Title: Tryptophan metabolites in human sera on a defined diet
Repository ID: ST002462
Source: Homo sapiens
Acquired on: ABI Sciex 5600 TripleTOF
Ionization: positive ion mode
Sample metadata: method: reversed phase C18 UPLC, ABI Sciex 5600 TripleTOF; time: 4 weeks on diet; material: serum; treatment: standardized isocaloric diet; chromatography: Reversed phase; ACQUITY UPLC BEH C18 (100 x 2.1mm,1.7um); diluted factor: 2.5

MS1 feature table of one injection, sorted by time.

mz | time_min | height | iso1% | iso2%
261.140 | 7.55 | 7.0e1 | - | -
161.112 | 7.55 | 5.9e1 | - | -
226.166 | 7.59 | 4.8e2 | - | -
242.165 | 7.59 | 2.6e2 | - | -
430.352 | 7.59 | 2.4e2 | - | -
279.125 | 7.59 | 1.8e2 | - | -
371.357 | 7.59 | 1.7e2 | - | -
234.116 | 7.59 | 9.7e1 | - | -
253.207 | 7.59 | 9.2e1 | - | -
351.346 | 7.59 | 8.6e1 | - | -
225.281 | 7.59 | 8.3e1 | - | -
139.124 | 7.63 | 4.7e2 | - | -
133.113 | 7.63 | 3.9e2 | - | -
123.128 | 7.63 | 3.6e2 | - | -
151.125 | 7.63 | 3.4e2 | - | -
257.163 | 7.63 | 3.0e2 | - | -
98.991 | 7.63 | 2.3e2 | - | -
285.100 | 7.63 | 2.2e2 | - | -
177.106 | 7.63 | 1.9e2 | - | -
85.070 | 7.63 | 1.6e2 | - | -
227.151 | 7.63 | 1.2e2 | - | -
135.129 | 7.63 | 9.1e1 | - | -
158.097 | 7.63 | 8.0e1 | - | -
414.327 | 7.63 | 7.8e1 | - | -
230.127 | 7.63 | 7.7e1 | - | -
361.262 | 7.67 | 6.9e2 | - | -
141.104 | 7.67 | 6.9e2 | - | -
81.075 | 7.67 | 4.2e2 | - | -
105.079 | 7.67 | 4.2e2 | - | -
165.083 | 7.67 | 2.7e2 | - | -
91.061 | 7.67 | 2.1e2 | - | -
111.126 | 7.67 | 1.5e2 | - | -
175.129 | 7.67 | 8.8e1 | - | -
186.135 | 7.67 | 7.7e1 | - | -
98.068 | 7.67 | 6.4e1 | - | -
205.109 | 7.71 | 3.7e2 | - | -
301.181 | 7.71 | 3.4e2 | - | -
137.108 | 7.71 | 3.1e2 | - | -
300.251 | 7.71 | 2.5e2 | - | -
277.173 | 7.71 | 2.1e2 | - | -
